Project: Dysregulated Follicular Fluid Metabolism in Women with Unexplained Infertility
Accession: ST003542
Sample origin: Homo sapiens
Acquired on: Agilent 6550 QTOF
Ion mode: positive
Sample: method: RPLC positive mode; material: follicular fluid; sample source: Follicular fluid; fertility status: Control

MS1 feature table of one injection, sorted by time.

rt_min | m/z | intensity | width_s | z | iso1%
15.34 | 416.219 | 2.6e3 | 48 | - | -
15.39 | 297.193 | 8.5e3 | 263 | - | -
15.39 | 406.276 | 4.7e3 | 246 | - | -
15.39 | 936.884 | 3.0e3 | 194 | - | -
15.39 | 305.154 | 3.0e3 | 223 | - | -
15.39 | 734.404 | 2.7e3 | 195 | - | -
15.39 | 728.646 | 2.7e3 | 240 | - | -
15.39 | 840.782 | 2.5e3 | 166 | - | -
15.39 | 333.331 | 2.2e3 | 56 | - | -
15.39 | 992.484 | 2.2e3 | 112 | - | -
15.39 | 551.500 | 2.0e3 | 75 | - | -
15.47 | 823.750 | 7.4e3 | 262 | - | -
15.47 | 573.486 | 4.7e3 | 258 | - | -
15.47 | 826.702 | 3.9e3 | 202 | - | -
15.47 | 595.596 | 3.2e3 | 243 | - | -
15.47 | 416.217 | 3.1e3 | 103 | - | -
15.47 | 217.103 | 3.0e3 | 212 | - | -
15.47 | 726.649 | 2.8e3 | 192 | - | -
15.47 | 909.856 | 2.3e3 | 180 | - | -
15.47 | 486.262 | 2.3e3 | 110 | - | -
15.55 | 836.762 | 1.2e4 | 230 | - | -
15.55 | 713.642 | 8.5e3 | 239 | - | -
15.55 | 298.199 | 8.4e3 | 258 | - | -
15.55 | 806.714 | 3.3e3 | 218 | - | -
15.55 | 257.187 | 2.6e3 | 210 | - | -
15.55 | 956.846 | 1.9e3 | 56 | - | -
15.60 | 796.731 | 1.2e4 | 228 | 1 | 52
15.60 | 853.796 | 9.8e3 | 281 | - | -
15.60 | 784.657 | 7.6e3 | 243 | - | -
15.60 | 769.703 | 4.9e3 | 228 | - | -
15.60 | 772.656 | 3.7e3 | 87 | - | -
15.60 | 634.446 | 2.8e3 | 198 | - | -
15.60 | 644.492 | 2.4e3 | 126 | - | -
15.67 | 437.341 | 1.5e4 | 257 | - | -
15.67 | 740.669 | 1.1e4 | 238 | - | -
15.67 | 664.451 | 9.9e3 | 271 | - | -
15.67 | 783.718 | 3.5e3 | 224 | - | -
15.67 | 512.498 | 3.1e3 | 251 | - | -
15.67 | 328.208 | 2.5e3 | 59 | - | -
15.67 | 343.257 | 1.9e3 | 40 | - | -
15.75 | 628.546 | 1.3e4 | 255 | - | -
15.75 | 612.624 | 8.9e3 | 239 | - | -
15.75 | 808.731 | 7.5e3 | 231 | - | -
15.75 | 811.749 | 6.8e3 | 243 | - | -
15.75 | 509.498 | 4.9e3 | 262 | - | -
15.75 | 867.810 | 4.3e3 | 234 | - | -
15.75 | 540.441 | 3.5e3 | 266 | - | -
15.75 | 826.767 | 3.4e3 | 200 | - | -
15.75 | 743.618 | 3.3e3 | 126 | - | -
15.75 | 648.389 | 3.3e3 | 237 | - | -
15.75 | 352.317 | 2.6e3 | 232 | - | -
15.75 | 241.001 | 2.0e3 | 28 | - | -
15.75 | 353.260 | 1.9e3 | 33 | - | -
15.80 | 279.156 | 1.4e4 | 270 | - | -
15.80 | 327.203 | 6.6e3 | 262 | - | -
15.80 | 149.094 | 3.8e3 | 224 | - | -
15.80 | 422.379 | 3.8e3 | 255 | - | -
15.80 | 462.273 | 2.4e3 | 222 | - | -
15.80 | 470.253 | 2.0e3 | 31 | - | -
15.80 | 453.398 | 1.9e3 | 20 | - | -
15.88 | 242.126 | 4.5e3 | 239 | - | -
15.88 | 361.323 | 4.3e3 | 246 | - | -
15.88 | 179.070 | 3.9e3 | 235 | - | -
15.88 | 766.684 | 2.9e3 | 215 | - | -
15.88 | 312.233 | 2.8e3 | 178 | - | -
15.88 | 852.718 | 2.5e3 | 59 | - | -
15.88 | 742.671 | 2.3e3 | 47 | - | -
15.93 | 594.595 | 1.2e4 | 258 | - | -
15.93 | 866.806 | 8.1e3 | 230 | - | -
15.93 | 834.746 | 6.5e3 | 234 | - | -
15.93 | 492.312 | 6.3e3 | 256 | - | -
15.93 | 558.285 | 5.1e3 | 256 | - | -
15.93 | 165.089 | 3.2e3 | 223 | - | -
15.93 | 510.430 | 3.1e3 | 246 | - | -
15.93 | 780.699 | 3.1e3 | 215 | - | -
16.01 | 130.157 | 1.4e4 | 237 | - | -
16.01 | 838.777 | 1.4e4 | 227 | 1 | 53
16.01 | 822.746 | 1.2e4 | 247 | - | -
16.01 | 493.403 | 3.6e3 | 242 | - | -
16.01 | 822.459 | 3.2e3 | 229 | - | -
16.01 | 151.110 | 3.1e3 | 181 | - | -
16.01 | 672.529 | 2.9e3 | 44 | - | -
16.01 | 384.341 | 2.2e3 | 55 | - | -
16.01 | 510.501 | 1.9e3 | 24 | - | -
16.01 | 738.653 | 1.9e3 | 21 | - | -
16.06 | 639.653 | 1.1e4 | 239 | - | -
16.06 | 794.715 | 6.5e3 | 238 | - | -
16.06 | 756.628 | 6.0e3 | 233 | - | -
16.06 | 350.195 | 5.4e3 | 212 | - | -
16.06 | 200.092 | 5.2e3 | 244 | - | -
16.06 | 686.553 | 3.3e3 | 249 | - | -
16.06 | 670.590 | 3.2e3 | 228 | - | -
16.06 | 466.376 | 3.1e3 | 236 | - | -
16.06 | 934.798 | 2.8e3 | 118 | - | -
16.06 | 299.203 | 2.0e3 | 28 | - | -
16.13 | 249.182 | 7.3e3 | 236 | - | -
16.13 | 837.764 | 6.3e3 | 234 | - | -
16.13 | 568.569 | 5.5e3 | 251 | - | -
16.13 | 700.564 | 4.3e3 | 233 | - | -
16.13 | 835.749 | 4.2e3 | 230 | - | -
16.13 | 715.585 | 3.2e3 | 167 | - | -
16.13 | 137.095 | 2.6e3 | 103 | - | -
16.13 | 702.552 | 2.3e3 | 85 | - | -
16.13 | 960.812 | 2.2e3 | 24 | - | -
16.13 | 662.475 | 1.9e3 | 28 | - | -
16.18 | 741.672 | 5.8e3 | 224 | - | -
16.18 | 546.394 | 4.6e3 | 260 | - | -
16.18 | 262.071 | 4.4e3 | 235 | - | -
16.18 | 352.231 | 2.6e3 | 176 | - | -
16.18 | 824.683 | 2.3e3 | 164 | - | -
16.18 | 942.826 | 2.2e3 | 20 | - | -
16.18 | 349.180 | 2.0e3 | 31 | - | -
16.27 | 810.746 | 1.3e4 | 231 | - | -
16.27 | 584.593 | 8.1e3 | 239 | - | -
16.27 | 642.593 | 7.8e3 | 236 | 1 | 45
16.27 | 376.198 | 5.8e3 | 276 | - | -
16.27 | 328.229 | 5.6e3 | 246 | - | -
16.27 | 798.671 | 4.4e3 | 250 | - | -
16.27 | 540.533 | 4.3e3 | 264 | - | -
16.27 | 496.415 | 4.0e3 | 270 | - | -
16.27 | 478.384 | 3.8e3 | 234 | - | -
16.27 | 416.281 | 3.0e3 | 220 | - | -
16.27 | 736.536 | 2.9e3 | 218 | - | -
16.27 | 432.277 | 2.7e3 | 95 | - | -
16.27 | 504.343 | 2.4e3 | 126 | - | -
16.27 | 590.420 | 2.4e3 | 142 | - | -
16.27 | 628.492 | 2.3e3 | 90 | - | -
16.27 | 274.214 | 2.2e3 | 55 | - | -
16.32 | 572.483 | 1.2e4 | 255 | - | -
16.32 | 768.700 | 9.4e3 | 231 | - | -
16.32 | 545.455 | 6.3e3 | 260 | - | -
16.32 | 447.342 | 3.8e3 | 253 | - | -
16.32 | 607.385 | 3.6e3 | 245 | - | -
16.32 | 435.274 | 3.5e3 | 237 | - | -
16.32 | 517.424 | 3.5e3 | 251 | - | -
16.32 | 730.601 | 3.1e3 | 40 | - | -
16.32 | 634.375 | 2.7e3 | 215 | - | -
16.32 | 670.434 | 2.6e3 | 182 | - | -
16.32 | 838.703 | 2.4e3 | 19 | - | -
16.40 | 465.372 | 1.3e4 | 253 | - | -
16.40 | 332.327 | 8.0e3 | 267 | - | -
16.40 | 420.255 | 5.8e3 | 250 | - | -
16.40 | 326.374 | 4.6e3 | 263 | - | -
16.40 | 640.655 | 2.8e3 | 215 | - | -
16.40 | 711.515 | 2.4e3 | 169 | - | -
16.40 | 193.120 | 2.1e3 | 64 | - | -
16.45 | 573.219 | 4.4e3 | 218 | - | -
16.45 | 239.146 | 3.7e3 | 246 | - | -
16.45 | 354.333 | 2.8e3 | 158 | - | -
16.45 | 570.452 | 2.7e3 | 210 | - | -
16.45 | 666.679 | 2.1e3 | 32 | - | -
16.45 | 308.204 | 2.0e3 | 24 | - | -
16.45 | 622.616 | 1.8e3 | 35 | - | -
16.53 | 624.633 | 1.3e4 | 220 | 1 | 40
16.53 | 722.517 | 7.1e3 | 229 | 1 | 49
16.53 | 485.354 | 5.4e3 | 261 | - | -
16.53 | 506.330 | 4.9e3 | 242 | - | -
16.53 | 450.353 | 4.7e3 | 240 | - | -
16.53 | 534.363 | 4.7e3 | 29 | - | -
16.53 | 652.662 | 3.0e3 | 178 | - | -
16.53 | 195.121 | 2.9e3 | 83 | - | -
16.53 | 392.369 | 2.7e3 | 87 | - | -
16.53 | 532.376 | 2.7e3 | 180 | - | -
16.53 | 695.495 | 2.6e3 | 153 | - | -
16.53 | 678.469 | 2.3e3 | 146 | - | -
16.53 | 486.366 | 2.3e3 | 90 | - | -
16.53 | 547.397 | 2.3e3 | 75 | - | -
16.53 | 233.113 | 2.2e3 | 52 | - | -
16.53 | 532.412 | 2.0e3 | 16 | - | -
16.59 | 419.311 | 1.5e4 | 260 | 1 | 33
16.59 | 415.208 | 9.5e3 | 269 | - | -
16.59 | 199.975 | 9.4e3 | 70 | - | -
16.59 | 321.312 | 6.9e3 | 40 | - | -
16.59 | 351.202 | 6.6e3 | 272 | - | -
16.59 | 408.364 | 6.5e3 | 228 | - | -
16.59 | 364.339 | 5.6e3 | 24 | - | -
16.59 | 452.389 | 5.4e3 | 242 | - | -
16.59 | 532.349 | 5.2e3 | 193 | - | -
16.59 | 475.291 | 5.1e3 | 20 | - | -
16.59 | 312.322 | 4.7e3 | 80 | - | -
16.59 | 675.670 | 4.2e3 | 146 | - | -
16.59 | 436.393 | 4.1e3 | 249 | - | -
16.59 | 116.106 | 3.8e3 | 11 | - | -
16.59 | 165.125 | 3.8e3 | 191 | - | -
16.59 | 474.283 | 3.7e3 | 175 | - | -
16.59 | 256.260 | 3.7e3 | 20 | - | -
16.59 | 327.297 | 3.6e3 | 282 | - | -
16.59 | 366.369 | 3.5e3 | 224 | - | -
16.59 | 476.301 | 3.4e3 | 215 | - | -
16.59 | 478.298 | 3.2e3 | 232 | - | -
16.59 | 480.419 | 3.1e3 | 200 | - | -
16.59 | 448.296 | 3.1e3 | 218 | - | -
16.59 | 241.001 | 3.1e3 | 34 | - | -
16.59 | 646.353 | 3.0e3 | 142 | - | -
16.59 | 167.069 | 2.8e3 | 49 | - | -
16.59 | 195.099 | 2.8e3 | 138 | - | -
16.59 | 586.535 | 2.8e3 | 150 | - | -
16.59 | 128.105 | 2.7e3 | 180 | - | -
16.59 | 122.095 | 2.7e3 | 89 | - | -
16.59 | 716.530 | 2.7e3 | 172 | - | -
